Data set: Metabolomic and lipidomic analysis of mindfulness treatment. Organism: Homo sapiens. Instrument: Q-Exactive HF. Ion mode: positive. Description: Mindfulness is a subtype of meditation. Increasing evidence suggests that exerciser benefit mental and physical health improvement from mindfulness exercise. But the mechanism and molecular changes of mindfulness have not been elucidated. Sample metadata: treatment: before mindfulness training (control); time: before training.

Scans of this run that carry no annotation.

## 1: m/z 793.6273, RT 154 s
strong (>30%): 81.0190 221.1750 236.1617 250.1773
medium (5-30%): 94.0268 164.1044 220.1665 266.1724 362.3035 408.3076

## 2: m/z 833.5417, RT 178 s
strong (>30%): 107.0494 163.1116 219.1741
medium (5-30%): 67.9836 334.1768 367.3425 592.2598 648.3259 704.3814 833.5497

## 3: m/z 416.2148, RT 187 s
strong (>30%): 119.0857 120.0891
medium (5-30%): 206.9971
weak (<5%): 135.9429 177.1276 416.2108

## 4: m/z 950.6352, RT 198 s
strong (>30%): 259.1689
medium (5-30%): 85.0288 163.1116 203.1062 219.1737 221.1161 709.3525 765.4202
weak (<5%): 188.0819 803.4597

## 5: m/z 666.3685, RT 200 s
strong (>30%): 621.3077
medium (5-30%): 57.0704 98.9999 107.9641 204.9801 223.0517 273.0422 279.1134 364.2990 509.1831

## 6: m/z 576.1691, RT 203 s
strong (>30%): 299.0249 463.0495 479.0802 497.0924 520.1069
medium (5-30%): 207.0874 333.0292 333.0682 481.0603 576.1675

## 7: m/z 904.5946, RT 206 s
strong (>30%): 223.0517 621.3100
medium (5-30%): 147.1159 219.1742 271.2048 279.1140 453.1208 509.1884 565.2454
weak (<5%): 433.1536

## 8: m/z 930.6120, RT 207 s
strong (>30%): 223.0515 621.3101
medium (5-30%): 215.1415 271.2047 279.1147 453.1220 509.1859 565.2477
weak (<5%): 147.1171 335.1732

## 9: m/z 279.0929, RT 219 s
strong (>30%): 149.0232 279.0921
medium (5-30%): 80.9481 219.0571
weak (<5%): 57.0705 81.0702 95.0859 167.0331 201.0463 219.0346

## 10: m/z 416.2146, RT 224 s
strong (>30%): 119.0856 120.0889
weak (<5%): 89.0596 98.9890 101.8834 173.9837

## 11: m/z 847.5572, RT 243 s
strong (>30%): 219.1743
medium (5-30%): 97.0651 205.1588 334.1739 552.3425
weak (<5%): 184.0729 264.1202 388.0940 492.4205

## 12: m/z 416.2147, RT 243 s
strong (>30%): 119.0856 120.0888
medium (5-30%): 207.3283
weak (<5%): 74.2699 91.1353 135.7230 371.6494

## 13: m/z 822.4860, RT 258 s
strong (>30%): 219.1739 822.4880
medium (5-30%): 164.0061 203.1428 282.1462 325.1516 368.1572 386.1681 586.3236
weak (<5%): 241.1557

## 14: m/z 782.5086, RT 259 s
strong (>30%): 219.1738 260.1638
medium (5-30%): 203.1423 217.1583 303.1698 346.1760 564.3389 782.5074
weak (<5%): 128.8434 161.0959

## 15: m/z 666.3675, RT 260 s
strong (>30%): 621.3087
medium (5-30%): 57.0704 117.0098 147.1164 223.0521 279.1136 453.1216 509.1844 565.2449 666.3715

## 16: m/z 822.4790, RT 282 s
strong (>30%): 184.0734 822.4854
medium (5-30%): 152.0073 179.1068 219.1744
weak (<5%): 201.0883 203.1434 257.1496 370.1772 386.1674

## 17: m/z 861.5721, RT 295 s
strong (>30%): 219.1738
medium (5-30%): 97.0649 205.1583 552.3409
weak (<5%): 98.0474 190.7891 609.2281

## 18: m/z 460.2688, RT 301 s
strong (>30%): 119.0857
medium (5-30%): 135.0805 415.2100
weak (<5%): 69.0340 89.0603 107.0856

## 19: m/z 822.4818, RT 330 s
strong (>30%): 184.0732
medium (5-30%): 86.0969 124.9999 804.5494 822.4811
weak (<5%): 104.0351 146.9811 457.0535

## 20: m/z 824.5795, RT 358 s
strong (>30%): 184.0731
medium (5-30%): 86.0972 124.9998 806.5656
weak (<5%): 117.0926 170.1433 544.3575 721.2041 736.8689 779.1389

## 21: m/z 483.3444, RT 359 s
strong (>30%): 483.3445
medium (5-30%): 67.0333 80.9482 89.0599

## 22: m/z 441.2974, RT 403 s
strong (>30%): 441.2973
medium (5-30%): 66.9045 207.1224 207.1452 290.1505 427.8956 433.5289
weak (<5%): 94.0586 145.9347 292.7481

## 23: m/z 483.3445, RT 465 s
strong (>30%): 483.3436
medium (5-30%): 101.0602 131.8408 159.8781 206.8407 206.8646 239.2905 264.2046 400.7368
weak (<5%): 88.1212

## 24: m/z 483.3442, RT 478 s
strong (>30%): 206.8447 483.3435
medium (5-30%): 58.9550 67.9455 80.9483 89.0599 93.9715 206.8680 319.9769 343.2688

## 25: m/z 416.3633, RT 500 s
strong (>30%): 151.0751 416.3640
medium (5-30%): 119.0857 120.0889 150.0676 152.0829 191.1071
weak (<5%): 68.9868 82.9043 89.0601

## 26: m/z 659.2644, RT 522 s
strong (>30%): 659.2662
medium (5-30%): 162.8572 206.9975 207.0219 221.1442 308.7729 332.2912 498.3828 500.4855 518.4915

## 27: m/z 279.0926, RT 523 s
strong (>30%): 149.0232 219.0563
medium (5-30%): 57.0705 80.9481 215.1429 223.0508
weak (<5%): 141.0694 159.0802 167.0344 201.0458

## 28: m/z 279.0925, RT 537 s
strong (>30%): 149.0232 219.0567 279.0912
medium (5-30%): 80.9481
weak (<5%): 57.0705 81.0701 201.0447 208.8525 215.1420 223.0510

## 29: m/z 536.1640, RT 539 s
strong (>30%): 281.0512 299.0612
medium (5-30%): 73.0474 91.0577 149.0447 167.0550 283.0299 344.9755 415.0357 503.1067

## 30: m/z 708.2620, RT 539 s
strong (>30%): 667.2360 708.2615
medium (5-30%): 62.9824 250.2507 299.0246 317.0349 333.0302 383.0829 651.2013 669.2141

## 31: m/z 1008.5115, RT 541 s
strong (>30%): 86.0968 146.9818 804.5500
medium (5-30%): 323.7372 621.4852 745.4823 872.5522
weak (<5%): 135.8859 652.1364

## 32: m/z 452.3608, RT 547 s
strong (>30%): 452.3623
medium (5-30%): 55.0296 89.0604 207.0383 207.0609 399.3633 435.3747

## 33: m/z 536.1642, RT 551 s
strong (>30%): 149.0448 299.0614
medium (5-30%): 73.0473 91.0576 167.0551 281.0502 283.0293 344.9756 415.0350 503.1082

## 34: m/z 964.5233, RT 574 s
strong (>30%): 146.9821 645.4872 828.5500
medium (5-30%): 86.0965 279.8984 384.1101 445.2975

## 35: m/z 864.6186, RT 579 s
strong (>30%): 184.0731
medium (5-30%): 86.0968 806.5671
weak (<5%): 66.0860 203.9704

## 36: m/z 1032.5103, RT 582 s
strong (>30%): 146.9814 645.4843 828.5503
medium (5-30%): 86.0969 769.4758
weak (<5%): 95.8771 470.3705 568.9291 586.8672 623.5096

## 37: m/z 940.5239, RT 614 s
strong (>30%): 86.0969 146.9817 621.4849 804.5493
medium (5-30%): 599.5000 745.4686
weak (<5%): 81.0703 91.0546 95.0856 313.2724

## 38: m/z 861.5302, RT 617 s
strong (>30%): 86.0968 184.0725 542.4891 725.5540
medium (5-30%): 146.9814 205.9706 281.7215 518.4265 666.4799 765.2206

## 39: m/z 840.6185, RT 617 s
strong (>30%): 184.0729
medium (5-30%): 86.0967 782.5689
weak (<5%): 342.6614 816.1520

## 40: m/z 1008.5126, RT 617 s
strong (>30%): 146.9812 621.4833 804.5482
medium (5-30%): 86.0967 712.2459 872.5316
weak (<5%): 82.0405 745.4714 840.4642 916.0275

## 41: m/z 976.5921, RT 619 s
strong (>30%): 184.0731 782.5724
medium (5-30%): 86.0968 125.0000
weak (<5%): 661.1110

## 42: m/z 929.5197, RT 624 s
strong (>30%): 542.4890 725.5573
medium (5-30%): 86.0969 146.9814 318.9707 421.9381 511.7385 666.4806 718.4111 871.6770

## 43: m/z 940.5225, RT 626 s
strong (>30%): 146.9815 621.4843 804.5491
medium (5-30%): 86.0968 207.0887 207.1121 313.2751 745.4689
weak (<5%): 81.0705 599.5040

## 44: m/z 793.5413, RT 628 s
strong (>30%): 86.0969 146.9816 184.0732 542.4904 725.5562
medium (5-30%): 185.0768 208.8622 666.4843
weak (<5%): 71.0737 502.4964

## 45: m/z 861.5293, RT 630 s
strong (>30%): 86.0969 542.4899 725.5554
medium (5-30%): 146.9815 184.0730 666.4777
weak (<5%): 163.8192 454.4541 512.3263 752.2852

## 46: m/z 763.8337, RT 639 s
strong (>30%): 86.0969 184.0732 185.0766 186.0772 187.0805
medium (5-30%): 56.9541 87.0998 125.0000 195.1666 417.8718

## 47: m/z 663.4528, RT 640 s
strong (>30%): 327.0771 383.1401 439.2025 495.2655 607.3884 663.4517
medium (5-30%): 57.0707 206.9382 206.9617 551.3279

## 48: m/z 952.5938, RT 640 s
strong (>30%): 184.0731
medium (5-30%): 86.0969 758.5668
weak (<5%): 104.1080 124.9994 195.9890 851.6450

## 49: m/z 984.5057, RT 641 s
strong (>30%): 86.0967 146.9815 597.4816 780.5519
medium (5-30%): 156.8429 322.1011 542.1859 575.4981 721.4716 848.5257

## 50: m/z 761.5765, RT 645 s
strong (>30%): 184.0731 185.0766
medium (5-30%): 86.0969 87.1002 124.9999 186.0776 761.5785
weak (<5%): 60.0815 127.0041 187.0811

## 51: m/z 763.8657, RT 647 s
strong (>30%): 86.0969 184.0730 185.0765 186.0775
medium (5-30%): 87.1002 124.9995 187.0814 188.0816
weak (<5%): 60.0816 127.0040

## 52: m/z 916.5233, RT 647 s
strong (>30%): 146.9816 597.4843 780.5509
medium (5-30%): 86.0969 575.5016 721.4744
weak (<5%): 67.0548 81.0703 95.0858 780.7144

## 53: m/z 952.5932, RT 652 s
strong (>30%): 184.0731 758.5670
medium (5-30%): 86.0969
weak (<5%): 125.0002 177.2288 548.6636 763.8478

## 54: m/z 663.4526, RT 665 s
strong (>30%): 327.0776 383.1405 439.2021 495.2652 607.3892 663.4543
medium (5-30%): 57.0705 551.3256
weak (<5%): 133.1332 465.0605

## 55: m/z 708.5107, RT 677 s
strong (>30%): 327.0776 383.1399 439.2029 495.2653 551.3282 663.4528
medium (5-30%): 57.0706 184.0733 607.3895 708.5067

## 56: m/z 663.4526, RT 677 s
strong (>30%): 327.0775 383.1400 439.2027 495.2653 607.3904 663.4528
medium (5-30%): 57.0706 551.3281
weak (<5%): 147.1166 251.0466

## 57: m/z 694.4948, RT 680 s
strong (>30%): 383.1407 439.2029 495.2656 551.3295 663.4523
medium (5-30%): 57.0706 327.0769 607.3898
weak (<5%): 426.0746 677.0632

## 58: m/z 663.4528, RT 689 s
strong (>30%): 327.0773 383.1398 439.2025 495.2651 551.3272 607.3901 663.4517
medium (5-30%): 57.0706
weak (<5%): 147.1172 251.0466

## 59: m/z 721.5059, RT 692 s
strong (>30%): 59.0611
medium (5-30%): 184.0733
weak (<5%): 86.0969 185.0764 242.2645 380.3071 431.2224

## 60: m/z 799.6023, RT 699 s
strong (>30%): 184.0732
medium (5-30%): 86.0970 125.0000 185.0770 799.6001
weak (<5%): 60.0818 87.1004 194.0350 212.0631 519.6794

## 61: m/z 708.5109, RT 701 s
strong (>30%): 383.1407 439.2036 495.2657 551.3274 663.4523
medium (5-30%): 57.0706 207.1000 327.0782 607.3857 708.5152

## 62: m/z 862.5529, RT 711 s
strong (>30%): 86.0968 146.9815 184.0737 794.5660
medium (5-30%): 589.5143 611.4981
weak (<5%): 67.0546 202.1651 838.3923

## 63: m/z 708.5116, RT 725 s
strong (>30%): 383.1396 439.2031 495.2652 551.3265 663.4534
medium (5-30%): 57.0706 327.0773 607.3904 708.5095
weak (<5%): 89.0604

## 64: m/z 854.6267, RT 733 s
strong (>30%): 184.0731
medium (5-30%): 86.0968 124.9997 854.6245
weak (<5%): 60.0816 532.9943

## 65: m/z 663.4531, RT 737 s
strong (>30%): 327.0762 383.1400 439.2024 495.2660 607.3880 663.4524
medium (5-30%): 57.0704 551.3285
weak (<5%): 57.9233 434.0136

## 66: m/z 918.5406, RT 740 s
strong (>30%): 146.9816 782.5655
medium (5-30%): 86.0968 577.5195 599.4994 723.4892
weak (<5%): 95.0859 109.1018 285.9328 468.2690

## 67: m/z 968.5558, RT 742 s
strong (>30%): 86.0969 146.9818 649.5151 832.5815
medium (5-30%): 208.8553 773.5132
weak (<5%): 122.0265 341.3064 617.1660 859.4311

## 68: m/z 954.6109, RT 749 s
strong (>30%): 184.0731
medium (5-30%): 86.0969 760.5848
weak (<5%): 124.9999 201.9921 322.2007 530.7158

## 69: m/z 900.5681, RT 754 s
strong (>30%): 86.0968 146.9816 649.5162 832.5807
medium (5-30%): 341.3043 627.5320
weak (<5%): 95.0859 441.1752 773.4966 832.4169

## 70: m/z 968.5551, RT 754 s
strong (>30%): 146.9814 649.5165 832.5828
medium (5-30%): 86.0969
weak (<5%): 71.0738 95.0859 204.8849 458.3708 773.5029 931.7888

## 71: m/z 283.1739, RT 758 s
strong (>30%): 89.0602 133.0854
medium (5-30%): 93.9673 161.0941 177.1115 211.7853
weak (<5%): 137.1702

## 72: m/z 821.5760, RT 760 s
strong (>30%): 86.0969 184.0731 570.5207 753.5875
medium (5-30%): 146.9817 185.0766
weak (<5%): 71.0735 125.0005 191.7776 344.0763

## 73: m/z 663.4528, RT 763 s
strong (>30%): 327.0782 383.1424 439.2052 495.2647 551.3283 607.3893 663.4570
medium (5-30%): 57.0706
weak (<5%): 157.0532 252.7507

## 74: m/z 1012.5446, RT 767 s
strong (>30%): 146.9814 808.5817
medium (5-30%): 86.0971 603.5319 625.5144 749.5002 876.5662
weak (<5%): 95.0859 403.6735 706.6512

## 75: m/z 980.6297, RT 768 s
strong (>30%): 184.0731 786.5964
medium (5-30%): 86.0968 124.9999
weak (<5%): 93.0558 146.9825 279.9879 619.2321 819.0839

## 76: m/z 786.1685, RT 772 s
strong (>30%): 184.0731
medium (5-30%): 86.0969 124.9999
weak (<5%): 60.0815 71.0735 98.9844 104.1072

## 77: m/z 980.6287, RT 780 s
strong (>30%): 184.0731
medium (5-30%): 86.0970 124.9998 786.5985
weak (<5%): 111.9775 159.1211 275.2407 390.4660 645.3074 818.3860

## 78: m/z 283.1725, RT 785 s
strong (>30%): 89.0600
medium (5-30%): 133.0856 177.1124 283.1737
weak (<5%): 95.9818 121.0999 186.9790

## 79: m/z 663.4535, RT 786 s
strong (>30%): 327.0779 383.1383 439.2013 495.2656 551.3273 607.3934 663.4554
medium (5-30%): 57.0707
weak (<5%): 91.0737 323.1590

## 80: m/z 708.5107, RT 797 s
strong (>30%): 383.1388 439.2032 495.2642 551.3265 663.4522
medium (5-30%): 57.0706 327.0779 607.3831 708.5024
weak (<5%): 117.9080

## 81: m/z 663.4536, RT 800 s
strong (>30%): 327.0776 383.1396 439.2027 495.2654 607.3928 663.4540
medium (5-30%): 57.0706 551.3276
weak (<5%): 251.0475 300.0998

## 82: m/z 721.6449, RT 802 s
strong (>30%): 184.0730
medium (5-30%): 86.0969 124.9998 185.0767 353.2290 380.3151
weak (<5%): 59.0610 60.0815 70.0656 116.0711

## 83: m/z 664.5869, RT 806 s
strong (>30%): 327.0785 328.0825 384.1433 440.2048 495.2631 496.2690 552.3289 608.3931
medium (5-30%): 383.1393 439.2007

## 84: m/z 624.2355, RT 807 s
strong (>30%): 91.0578 149.0449 167.0554 221.0842 225.0426 239.0946 295.1023 299.0612 369.1216
medium (5-30%): 73.0474

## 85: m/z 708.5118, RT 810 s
strong (>30%): 383.1406 439.2034 495.2657 551.3247 607.3914 663.4534
medium (5-30%): 57.0706 327.0789 708.5090
weak (<5%): 326.9319

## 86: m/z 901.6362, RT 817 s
strong (>30%): 86.0969 650.5841 833.6497
medium (5-30%): 146.9816 184.0728 774.5746
weak (<5%): 71.0735 81.0703 610.5927 682.4942

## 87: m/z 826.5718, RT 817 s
strong (>30%): 86.0968 184.0731 826.5666
medium (5-30%): 71.0735 124.9999 162.9553 185.0759 767.4960
weak (<5%): 95.0862 109.1008

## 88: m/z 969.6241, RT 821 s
strong (>30%): 650.5856 833.6487
medium (5-30%): 86.0970 146.9819 774.5718
weak (<5%): 71.0739 80.0070 572.1651 624.5667 807.6414

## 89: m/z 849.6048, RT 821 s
strong (>30%): 86.0969 146.9818 184.0730 598.5518 781.6182
medium (5-30%): 71.0735 124.9998 185.0762 722.5423
weak (<5%): 790.5464

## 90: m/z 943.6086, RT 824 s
strong (>30%): 624.5666 807.6334
medium (5-30%): 86.0968 146.9819 231.1013 273.8958 386.2050 675.5490 748.5539

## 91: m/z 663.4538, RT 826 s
strong (>30%): 327.0775 383.1401 439.2029 495.2652 607.3896 663.4495
medium (5-30%): 57.0706 551.3268
weak (<5%): 147.1174 251.0461

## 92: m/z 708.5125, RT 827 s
strong (>30%): 327.0785 383.1396 439.2019 495.2650 551.3243 663.4528
medium (5-30%): 57.0707 512.5417 607.3902 708.5079

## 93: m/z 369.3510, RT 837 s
strong (>30%): 369.3500
medium (5-30%): 69.0704 81.0703 95.0859 109.1015 135.1165 147.1165 161.1320 175.1476 215.1787

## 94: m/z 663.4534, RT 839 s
strong (>30%): 327.0773 383.1393 439.2027 495.2654 607.3903
medium (5-30%): 57.0706 206.8150 551.3284 663.4531
weak (<5%): 439.1365

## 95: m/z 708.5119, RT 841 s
strong (>30%): 327.0780 383.1397 439.2019 495.2649 551.3286 663.4525
medium (5-30%): 57.0705 206.9349 607.3909 708.5096

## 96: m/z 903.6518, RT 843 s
strong (>30%): 86.0969 184.0731 652.5992 835.6649
medium (5-30%): 124.9998 146.9816 185.0767 776.5916
weak (<5%): 71.0736 612.6069

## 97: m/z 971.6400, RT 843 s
strong (>30%): 652.5993 835.6646
medium (5-30%): 86.0968 146.9814 776.5919
weak (<5%): 71.0734 184.9771 612.6035 630.6166 722.5602

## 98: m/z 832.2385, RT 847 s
strong (>30%): 73.0473 91.0577 239.0945 299.0611 355.0691
medium (5-30%): 149.0448 167.0551 221.0841 225.0424 285.0089

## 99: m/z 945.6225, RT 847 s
strong (>30%): 626.5839 809.6489
medium (5-30%): 86.0969 146.9815 750.5770
weak (<5%): 71.0736 308.7994 495.4857 586.5904 626.6995

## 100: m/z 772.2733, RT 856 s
strong (>30%): 91.0577 149.0446 167.0551 221.0840 225.0424 239.0945 295.1027 299.0611 369.1214
medium (5-30%): 73.0474

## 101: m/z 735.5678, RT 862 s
strong (>30%): 367.2238 735.5682
medium (5-30%): 349.2127
weak (<5%): 56.0763 95.0860 175.1473 267.2794 367.1752 478.0507

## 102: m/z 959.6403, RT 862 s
strong (>30%): 640.5995 823.6656
medium (5-30%): 86.0970 146.9815 764.5903
weak (<5%): 84.0119 309.3344 475.7181 549.6072 934.5416

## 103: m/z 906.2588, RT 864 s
strong (>30%): 73.0474 91.0578 149.0446 167.0551 225.0426 239.0946 299.0613 355.0692 359.0279 429.0883

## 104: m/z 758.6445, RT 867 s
strong (>30%): 184.0730 369.3508
medium (5-30%): 86.0970 125.0000 206.9292 206.9526
weak (<5%): 73.0289 147.1164 149.0674 271.2707

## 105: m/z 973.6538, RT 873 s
strong (>30%): 654.6152 837.6810
medium (5-30%): 86.0968 146.9814 778.6091
weak (<5%): 71.0734 196.9270 392.3877

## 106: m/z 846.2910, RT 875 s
strong (>30%): 91.0577 149.0446 167.0551 221.0839 225.0425 239.0944 295.1026 299.0612 369.1211
medium (5-30%): 73.0473

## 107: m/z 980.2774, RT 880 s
strong (>30%): 73.0474 91.0578 149.0448 167.0553 225.0425 239.0947 299.0614 355.0694 359.0278 429.0884

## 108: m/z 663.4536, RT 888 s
strong (>30%): 327.0757 383.1390 439.2050 495.2653 551.3276 607.3904 663.4589
medium (5-30%): 57.0707 135.9219 318.0003

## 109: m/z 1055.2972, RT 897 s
strong (>30%): 73.0474 91.0578 167.0553 221.0841 225.0428 239.0947 299.0615 300.0612 355.0692 356.0703

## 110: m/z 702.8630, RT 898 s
strong (>30%): 90.9772 158.9642 226.9513
medium (5-30%): 294.9402 362.9258 430.9111 504.6918
weak (<5%): 73.0295 175.8262 213.8620

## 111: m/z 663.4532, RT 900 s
strong (>30%): 327.0776 383.1394 439.2024 495.2653 551.3259 607.3956 663.4566
medium (5-30%): 57.0706 78.0231 244.0416

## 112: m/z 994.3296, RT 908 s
strong (>30%): 149.0448 167.0552 221.0841 225.0425 239.0947 295.1028 299.0612 369.1214
medium (5-30%): 73.0474 91.0578

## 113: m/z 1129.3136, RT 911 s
strong (>30%): 91.0579 167.0554 221.0842 225.0428 239.0947 299.0617 355.0697 356.0695 359.0273 429.0887

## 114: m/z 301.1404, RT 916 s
strong (>30%): 301.1406
medium (5-30%): 62.9825 232.9793
weak (<5%): 73.8776 74.0696 164.9207

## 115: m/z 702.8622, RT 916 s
strong (>30%): 90.9772 158.9638 206.8595 226.9513 430.9124
medium (5-30%): 202.2505 294.9380 296.8989 344.0898 362.9240

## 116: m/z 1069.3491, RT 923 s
strong (>30%): 91.0579 149.0447 167.0554 221.0841 225.0426 239.0946 295.1029 299.0612 369.1220
medium (5-30%): 240.0956

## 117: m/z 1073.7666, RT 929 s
strong (>30%): 116.9681 195.0359
medium (5-30%): 184.0728
weak (<5%): 76.0922 112.8794 116.0673 134.9780 477.2099 555.6251

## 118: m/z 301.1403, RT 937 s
strong (>30%): 301.1405
medium (5-30%): 62.9824 232.9784
weak (<5%): 122.8822 164.9209 202.2026 214.9129
